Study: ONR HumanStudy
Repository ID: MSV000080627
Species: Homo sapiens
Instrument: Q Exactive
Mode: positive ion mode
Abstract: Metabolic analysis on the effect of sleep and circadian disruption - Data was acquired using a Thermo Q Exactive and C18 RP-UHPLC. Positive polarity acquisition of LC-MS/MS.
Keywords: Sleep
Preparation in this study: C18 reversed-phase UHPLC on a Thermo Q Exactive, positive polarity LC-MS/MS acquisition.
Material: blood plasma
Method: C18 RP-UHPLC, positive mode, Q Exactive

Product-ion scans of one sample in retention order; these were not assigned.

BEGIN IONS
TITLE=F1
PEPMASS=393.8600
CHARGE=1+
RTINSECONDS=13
84.9598 55
102.9708 8
158.9289 9
176.9406 17
204.9336 24
214.9180 23
216.9505 29
232.9279 100
234.9614 36
250.9382 60
338.8732 17
356.8850 16
366.8619 29
384.8796 16
END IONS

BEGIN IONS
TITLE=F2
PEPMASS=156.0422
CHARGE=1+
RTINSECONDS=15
74.0966 18
75.0999 1
96.9217 1
96.9686 2
98.9188 1
110.0713 4
112.0523 2
130.0630 12
131.0665 1
156.0420 100
END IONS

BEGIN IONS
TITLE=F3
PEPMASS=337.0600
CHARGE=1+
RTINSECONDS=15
80.9479 35
82.9449 28
90.9765 9
96.9217 100
132.0033 13
162.0500 8
164.9305 7
176.0657 7
203.0766 11
204.0243 23
221.0183 7
279.0556 12
280.0916 7
337.0610 83
END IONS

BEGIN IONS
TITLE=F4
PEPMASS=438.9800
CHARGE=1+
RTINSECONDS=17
62.9820 4
80.9479 15
82.9449 3
96.9216 2
112.8956 6
114.8931 2
135.0028 2
162.0502 2
199.9906 5
207.0141 3
255.0321 2
381.0242 14
403.0074 100
404.0105 11
END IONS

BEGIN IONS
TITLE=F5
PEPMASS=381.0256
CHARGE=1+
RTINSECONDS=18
62.9821 13
80.9479 20
82.9449 12
135.0029 12
162.0500 16
164.9299 18
191.0403 6
199.9907 56
203.0526 86
255.0320 21
269.0474 6
323.0193 13
337.0348 11
381.0253 100
END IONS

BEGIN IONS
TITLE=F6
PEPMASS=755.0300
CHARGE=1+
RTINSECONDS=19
96.9216 32
104.1078 12
112.8957 100
114.8931 42
199.9937 13
203.0530 25
315.0790 98
337.0671 14
353.0407 16
381.0319 13
397.0038 16
403.0082 25
418.9905 13
485.3117 12
END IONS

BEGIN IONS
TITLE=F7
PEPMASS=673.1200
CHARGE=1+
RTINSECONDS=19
112.8956 3
199.9907 8
203.0766 5
204.0244 9
247.0658 3
279.0560 5
315.0788 71
316.0825 9
337.0613 100
338.0645 13
359.0440 4
381.0254 37
382.0287 5
673.1158 5
END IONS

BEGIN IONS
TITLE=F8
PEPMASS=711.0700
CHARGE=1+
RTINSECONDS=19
112.8957 13
114.8930 7
204.0249 8
315.0788 100
316.0819 13
331.0543 10
337.0613 42
353.0354 64
354.0397 7
359.0430 11
375.0171 72
376.0219 9
418.9831 8
711.0679 11
END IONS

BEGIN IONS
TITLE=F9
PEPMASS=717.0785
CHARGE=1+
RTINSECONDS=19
112.8957 15
199.9938 19
203.0802 9
204.0270 9
269.0476 16
315.0792 100
331.0526 11
337.0678 13
353.0400 8
359.0436 47
375.0203 8
381.0255 65
382.0364 8
403.0079 28
END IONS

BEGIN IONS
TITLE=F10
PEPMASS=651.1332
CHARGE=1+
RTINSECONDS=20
182.0423 3
199.9906 2
204.0245 2
255.0324 1
257.0739 2
269.0478 7
287.0580 3
301.0370 2
315.0788 100
316.0823 13
317.0843 1
337.0614 1
359.0433 49
360.0465 6
END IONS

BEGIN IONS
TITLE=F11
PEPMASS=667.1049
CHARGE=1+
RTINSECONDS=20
182.0416 1
285.0217 2
303.0307 1
315.0788 51
316.0825 6
331.0532 18
332.0565 2
337.0609 1
353.0351 4
359.0444 2
375.0156 100
376.0189 13
377.0165 4
667.1014 1
END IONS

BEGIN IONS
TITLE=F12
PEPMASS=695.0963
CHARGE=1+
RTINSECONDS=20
199.9935 10
204.0242 9
269.0475 18
279.0606 5
287.0577 7
315.0794 52
316.0816 7
337.0611 54
338.0695 6
353.0318 12
359.0434 100
360.0481 15
403.0074 29
695.0984 9
END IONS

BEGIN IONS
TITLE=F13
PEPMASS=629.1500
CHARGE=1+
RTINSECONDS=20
132.0032 2
138.0527 1
175.0452 1
203.0766 3
204.0243 6
217.0556 2
221.0869 2
233.0504 1
247.0661 2
279.0553 3
315.0786 13
316.0825 2
337.0610 100
338.0642 12
END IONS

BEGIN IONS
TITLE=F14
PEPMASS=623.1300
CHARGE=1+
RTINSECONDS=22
176.0680 2
199.0756 3
225.0544 12
243.0647 17
261.0754 4
269.0439 8
287.0251 2
287.0540 36
288.0567 3
305.0645 14
315.0792 5
331.0441 100
332.0472 11
349.0553 4
END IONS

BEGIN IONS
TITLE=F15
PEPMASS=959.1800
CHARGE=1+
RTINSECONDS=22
62.9595 3
112.8971 6
133.8974 4
248.8591 5
315.0786 100
316.0874 7
331.0580 26
375.0123 90
376.0203 6
651.9598 5
END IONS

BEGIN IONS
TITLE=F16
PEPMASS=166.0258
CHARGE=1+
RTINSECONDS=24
56.9652 9
84.9597 100
95.0490 4
102.9702 24
119.0492 4
120.0808 18
120.9808 13
123.0440 12
130.0337 4
139.0390 21
143.9967 7
148.0463 4
152.0285 4
166.0262 4
END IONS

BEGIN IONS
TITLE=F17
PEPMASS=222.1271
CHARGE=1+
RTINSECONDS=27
84.0816 2
136.0755 2
155.9770 3
158.0622 2
163.0889 3
172.9521 2
175.0866 4
176.0375 8
176.0901 2
177.0434 2
178.0359 2
200.9726 2
205.0972 13
222.1271 100
END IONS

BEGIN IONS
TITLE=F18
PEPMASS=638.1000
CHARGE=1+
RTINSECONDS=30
66.0576 2
132.0671 29
160.0604 100
161.0650 4
257.1142 3
293.0971 72
294.1055 10
328.0218 3
339.2810 3
459.0791 3
END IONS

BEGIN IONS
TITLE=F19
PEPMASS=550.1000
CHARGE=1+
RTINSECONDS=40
70.0658 1
112.1008 5
144.0818 2
146.0600 17
159.0929 2
188.0706 100
189.0740 12
205.0971 34
206.1037 5
249.0632 2
302.0193 10
346.0153 5
347.0208 4
531.3657 1
END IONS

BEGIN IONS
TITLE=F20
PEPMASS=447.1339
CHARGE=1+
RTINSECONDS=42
56.9654 3
188.0726 9
192.0359 3
205.1003 3
217.0644 15
235.0777 4
243.0474 4
261.0539 100
262.0609 11
279.0641 33
280.0730 4
316.0623 5
402.1147 7
430.1094 3
END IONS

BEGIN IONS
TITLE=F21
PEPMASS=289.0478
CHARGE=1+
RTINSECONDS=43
56.9655 5
84.9604 4
174.0249 5
192.0330 10
215.0522 6
217.0646 16
233.0635 4
235.0749 6
243.0475 5
261.0281 4
261.0539 100
262.0576 13
279.0641 34
280.0714 5
END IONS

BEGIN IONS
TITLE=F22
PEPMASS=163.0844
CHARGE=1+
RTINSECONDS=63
80.9450 14
84.9597 17
98.9554 5
99.0441 5
100.0244 4
116.9662 41
117.0546 5
117.9672 4
135.0076 5
139.9822 100
140.9842 9
141.9781 14
146.0813 4
163.0850 4
END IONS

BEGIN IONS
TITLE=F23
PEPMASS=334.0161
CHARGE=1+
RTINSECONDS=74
55.8944 6
178.0195 13
180.0343 10
196.0302 16
198.0459 9
206.0154 26
223.9514 6
224.0229 96
240.1349 7
242.0349 10
287.9840 100
288.9910 12
306.0002 46
311.0015 10
END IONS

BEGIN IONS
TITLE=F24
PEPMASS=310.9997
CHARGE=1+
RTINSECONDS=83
105.0344 9
121.8456 6
145.9063 7
178.0195 13
180.9368 8
196.0292 18
198.0466 11
206.0150 13
224.0264 92
242.0365 10
287.9836 100
305.9998 26
END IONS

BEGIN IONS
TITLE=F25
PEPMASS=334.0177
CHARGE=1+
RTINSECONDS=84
51.0141 4
110.0453 7
125.9073 6
178.0193 14
180.0346 21
196.0295 16
198.0288 6
198.0452 12
206.0147 14
224.0266 92
242.0359 14
254.0357 14
287.9836 100
306.0002 38
END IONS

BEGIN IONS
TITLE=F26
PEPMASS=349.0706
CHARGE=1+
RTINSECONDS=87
70.0658 17
97.9921 6
116.0026 11
134.0136 17
203.0841 26
206.0519 27
217.1354 7
218.0505 14
224.0604 6
259.0745 100
260.0823 7
277.0851 51
278.0946 9
314.8778 7
END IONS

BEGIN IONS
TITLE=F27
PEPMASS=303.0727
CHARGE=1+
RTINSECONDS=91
64.9268 8
70.0657 12
84.9599 10
91.0555 8
166.0334 9
191.9878 8
192.2466 8
202.0168 8
226.8959 12
258.1730 15
263.9038 100
286.1692 10
286.9254 10
303.0739 14
END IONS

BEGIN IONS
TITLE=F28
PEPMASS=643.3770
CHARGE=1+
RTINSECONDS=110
84.0814 17
102.0911 100
102.8935 4
123.1183 26
186.8371 4
194.2217 4
202.1093 5
205.0969 4
215.0091 5
260.1147 16
342.1996 9
385.2768 5
439.2322 5
535.8163 5
END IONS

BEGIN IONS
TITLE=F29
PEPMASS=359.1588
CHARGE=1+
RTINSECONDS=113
102.0919 6
225.1049 6
254.1202 6
264.1043 6
266.1177 12
267.1122 19
282.0826 4
282.1114 100
283.1144 23
285.1232 24
286.1291 4
296.1315 10
323.0568 3
359.1592 17
END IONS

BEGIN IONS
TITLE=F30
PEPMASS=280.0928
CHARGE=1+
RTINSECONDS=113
92.0492 16
108.0442 29
109.0476 3
122.0711 4
124.0868 60
125.0905 8
156.0111 47
157.0147 6
158.0064 5
204.0435 100
205.0466 16
206.0385 11
213.1131 8
280.0927 25
END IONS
